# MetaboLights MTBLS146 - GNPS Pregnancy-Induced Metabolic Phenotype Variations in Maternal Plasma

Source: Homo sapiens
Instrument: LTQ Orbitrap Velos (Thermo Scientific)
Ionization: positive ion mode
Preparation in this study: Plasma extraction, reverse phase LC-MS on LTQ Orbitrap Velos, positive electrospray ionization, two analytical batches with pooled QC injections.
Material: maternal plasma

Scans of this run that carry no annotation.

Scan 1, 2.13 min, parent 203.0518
113.045 10
115.101 8
116.112 28
119.143 5
125.150 10
126.106 13
133.043 16
143.084 100
158.100 45
158.936 21
167.188 6
172.208 43
185.158 56
186.204 4

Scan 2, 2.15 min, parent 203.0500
81.040 8
100.075 37
105.033 6
115.123 22
116.137 61
130.105 7
133.078 61
143.153 86
146.140 5
158.197 42
172.195 85
175.084 5
185.137 100

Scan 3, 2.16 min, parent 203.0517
113.130 9
114.127 4
115.118 47
125.126 6
126.119 17
130.967 7
133.155 27
136.972 6
142.163 7
143.116 96
143.971 8
147.147 5
158.166 100
158.930 10
172.125 88
173.018 5
185.176 67
188.125 8

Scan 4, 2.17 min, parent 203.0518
113.036 5
115.117 22
126.099 28
133.040 7
143.113 83
157.138 5
158.168 67
172.159 100
174.997 9
185.022 56

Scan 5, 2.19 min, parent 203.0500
88.076 63
100.094 44
112.858 9
116.144 40
119.043 5
125.153 6
131.893 4
143.018 88
158.085 100
167.146 5
172.093 90
175.118 8
185.061 92

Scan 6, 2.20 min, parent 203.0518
70.061 12
100.095 39
115.130 21
116.095 27
126.080 23
130.064 7
133.169 42
143.091 83
150.017 15
158.078 56
159.067 14
160.141 7
172.146 80
174.951 8
185.161 100
188.129 6

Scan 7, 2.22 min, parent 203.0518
86.075 6
100.137 40
125.113 14
131.083 10
143.132 79
146.081 8
147.194 5
158.074 86
159.090 17
167.106 21
172.104 99
175.085 5
185.188 100
186.059 4

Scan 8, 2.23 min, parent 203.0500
83.064 5
116.098 73
126.163 18
131.144 5
143.134 100
147.099 9
150.061 12
160.181 8
172.101 89
175.193 20
185.167 88
187.008 8

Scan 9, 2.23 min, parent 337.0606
132.043 8
138.073 7
146.049 5
175.060 26
178.025 4
203.100 100
204.021 74
217.075 64
221.106 11
233.086 23
247.122 95
275.135 7
279.123 62
291.114 10
293.114 12

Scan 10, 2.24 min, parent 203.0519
83.017 7
88.107 38
100.137 36
102.090 7
113.098 13
114.093 7
116.087 48
125.162 17
126.158 27
132.077 6
143.146 75
146.081 7
149.936 5
153.059 5
158.142 72
159.115 21
172.184 100
175.171 19
185.181 86
186.112 18

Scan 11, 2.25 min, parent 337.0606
132.032 9
138.091 8
146.155 5
175.061 25
203.106 100
204.017 71
217.085 65
221.080 11
233.077 17
247.095 88
275.106 6
279.106 64
291.089 9
293.150 11

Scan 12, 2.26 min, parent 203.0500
116.142 47
130.118 5
133.174 28
143.042 23
158.087 41
159.039 8
160.184 9
172.208 100
175.045 15
185.134 56
187.980 4

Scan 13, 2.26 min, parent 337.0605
132.044 7
138.123 7
146.047 4
175.062 24
203.097 100
204.036 72
217.094 66
221.091 13
233.115 19
247.142 94
275.135 7
279.134 61
291.102 12
293.159 11

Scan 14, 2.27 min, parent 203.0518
70.055 19
100.077 52
113.111 7
121.095 5
126.048 21
131.120 9
133.115 48
143.064 100
146.081 8
157.187 7
158.191 67
159.039 12
160.195 7
172.189 73
175.187 31
185.211 82

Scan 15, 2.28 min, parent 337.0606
132.044 8
138.087 7
146.050 5
175.069 21
178.042 5
203.093 100
204.032 74
217.093 65
221.104 12
233.088 18
247.114 92
275.247 7
279.146 62
291.137 10
293.163 11

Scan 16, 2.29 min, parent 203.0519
105.068 23
113.147 7
116.132 89
118.109 5
119.106 8
123.150 4
141.079 4
143.157 100
144.038 13
146.149 8
159.208 32
160.135 16
161.188 7
172.158 97
175.211 19
176.043 10
182.968 7
186.051 14
188.173 5

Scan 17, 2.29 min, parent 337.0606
132.049 9
138.094 7
146.080 4
175.101 24
203.100 100
204.043 74
217.112 67
221.113 13
233.105 20
247.133 90
275.138 7
279.142 63
291.131 10
293.182 12

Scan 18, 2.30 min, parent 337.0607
132.060 8
138.117 7
146.090 5
175.099 23
178.065 4
203.114 100
204.040 69
217.094 62
221.114 11
233.121 18
247.130 88
275.158 6
279.141 59
291.173 8
293.167 11

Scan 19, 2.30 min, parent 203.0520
105.135 9
109.145 9
113.141 17
114.155 14
117.150 14
130.121 8
143.133 85
146.161 6
147.136 8
150.026 10
158.112 100
159.164 29
160.141 9
161.090 4
175.177 34

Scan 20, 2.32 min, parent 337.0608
132.082 8
138.092 6
146.063 5
175.108 21
178.044 5
203.093 100
204.037 68
217.104 63
221.081 12
233.107 18
247.116 86
275.148 8
279.162 59
291.141 9
293.158 11

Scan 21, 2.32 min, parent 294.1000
132.062 20
133.055 9
160.048 100
161.044 66
247.129 6
248.125 10

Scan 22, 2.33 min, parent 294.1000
132.102 18
133.099 9
160.089 100
161.089 76
247.125 7
248.141 11

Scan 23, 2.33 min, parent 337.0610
132.054 8
138.122 8
146.075 4
175.078 23
178.063 5
203.097 100
204.039 71
217.081 66
221.118 12
233.094 20
247.116 85
275.115 7
279.145 60
291.107 10
293.153 11

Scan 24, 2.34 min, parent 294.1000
132.124 18
133.116 11
160.079 100
161.070 80
247.182 6
248.154 14

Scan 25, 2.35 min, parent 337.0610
132.006 8
138.064 7
146.042 4
160.042 4
175.083 25
203.074 100
203.998 74
217.080 68
221.064 13
233.095 20
247.084 88
275.143 8
279.093 62
291.089 11
293.128 11

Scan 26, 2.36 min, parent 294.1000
132.076 19
133.056 9
160.088 100
161.033 76
247.094 6
248.146 11

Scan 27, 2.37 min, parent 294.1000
132.118 18
133.145 8
160.107 100
161.089 55
247.158 6
248.179 9

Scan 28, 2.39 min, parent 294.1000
132.060 19
133.052 10
160.068 100
161.034 80
247.121 6
248.098 11

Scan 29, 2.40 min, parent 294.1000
132.142 19
133.106 10
160.119 100
161.094 83
247.156 7
248.161 12

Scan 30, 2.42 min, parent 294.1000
132.060 18
133.053 7
160.041 100
161.022 59
247.151 8
248.081 9

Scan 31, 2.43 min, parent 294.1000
132.100 17
133.094 8
160.062 100
161.055 63
247.138 8
248.145 10

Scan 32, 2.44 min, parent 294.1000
132.113 18
133.100 9
160.123 100
161.050 77
247.138 6
248.137 12

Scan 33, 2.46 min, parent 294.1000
132.066 17
133.094 9
160.068 100
161.037 69
247.121 6
248.126 10

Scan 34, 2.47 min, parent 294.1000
132.084 18
133.076 11
160.057 100
161.059 82
247.120 6
248.101 13

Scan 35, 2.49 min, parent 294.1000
132.080 18
133.079 10
160.095 100
161.062 70
247.099 5
248.137 12

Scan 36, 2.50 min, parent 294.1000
132.099 19
133.096 11
160.092 100
161.072 93
247.144 6
248.143 13

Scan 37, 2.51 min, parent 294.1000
132.089 19
133.107 9
160.070 100
161.053 74
247.153 5
248.133 11

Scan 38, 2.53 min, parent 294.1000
132.073 18
133.073 8
160.070 100
161.041 64
247.154 7
248.111 10

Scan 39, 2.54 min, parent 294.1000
132.124 18
133.093 8
160.091 100
161.083 70
247.153 7
248.148 11

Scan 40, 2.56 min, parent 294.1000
132.065 18
133.081 9
160.055 100
161.051 78
247.134 6
248.114 11

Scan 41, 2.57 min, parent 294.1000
132.103 20
133.130 10
160.092 100
161.073 77
247.197 7
248.188 12

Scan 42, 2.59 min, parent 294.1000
132.098 17
133.069 11
160.089 100
161.066 77
247.133 5
248.141 13

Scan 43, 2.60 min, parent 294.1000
132.083 20
133.090 10
160.058 100
161.051 81
247.167 6
248.148 12

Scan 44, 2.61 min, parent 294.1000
132.082 18
133.075 9
160.084 100
161.061 80
247.112 7
248.145 11

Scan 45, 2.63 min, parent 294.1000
132.091 19
133.093 9
160.053 100
161.058 67
247.163 7
248.146 10

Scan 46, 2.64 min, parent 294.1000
132.095 18
133.066 11
160.050 100
161.032 78
247.110 6
248.106 12

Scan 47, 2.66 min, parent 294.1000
132.072 18
133.117 10
160.067 100
161.067 76
247.140 5
248.150 11

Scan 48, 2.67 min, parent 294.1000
132.109 18
133.093 10
160.076 100
161.073 71
247.150 6
248.150 11

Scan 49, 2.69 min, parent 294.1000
132.121 19
133.122 10
160.085 100
161.074 75
247.157 5
248.161 11

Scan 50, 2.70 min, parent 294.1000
132.097 17
133.060 9
160.030 100
161.033 66
247.121 7
248.104 10

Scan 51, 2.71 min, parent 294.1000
132.056 19
133.075 8
160.035 100
161.019 62
247.099 6
248.111 10

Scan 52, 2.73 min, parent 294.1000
132.065 19
133.072 9
160.046 100
161.044 75
247.169 7
248.092 11

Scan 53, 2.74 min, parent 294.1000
132.115 19
133.102 8
160.100 100
161.062 60
247.139 7
248.170 8

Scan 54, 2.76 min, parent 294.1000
132.093 18
133.107 11
160.048 100
161.063 88
247.142 7
248.122 13

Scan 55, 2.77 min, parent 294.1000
132.055 17
133.052 9
160.063 100
161.036 67
247.148 6
248.110 11

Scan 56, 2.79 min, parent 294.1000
132.082 18
133.080 8
160.056 100
161.058 64
247.110 8
248.138 10

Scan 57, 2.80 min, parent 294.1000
132.115 18
133.106 10
160.091 100
161.078 76
247.154 6
248.133 11

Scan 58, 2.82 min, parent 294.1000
132.059 18
133.076 9
160.071 100
161.047 69
247.093 7
248.122 10

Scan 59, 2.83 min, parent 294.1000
132.101 18
133.128 8
160.100 100
161.099 65
247.145 7
248.146 9

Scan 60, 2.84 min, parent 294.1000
132.085 18
133.070 8
160.074 100
161.053 74
247.179 6
248.135 9

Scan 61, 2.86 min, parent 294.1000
132.077 19
133.085 11
160.050 100
161.046 78
247.117 6
248.124 12

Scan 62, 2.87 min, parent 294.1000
132.088 18
133.072 6
160.040 100
161.031 48
247.122 8
248.110 7

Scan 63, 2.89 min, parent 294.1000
132.067 19
133.078 10
160.045 100
161.052 78
247.125 6
248.122 11
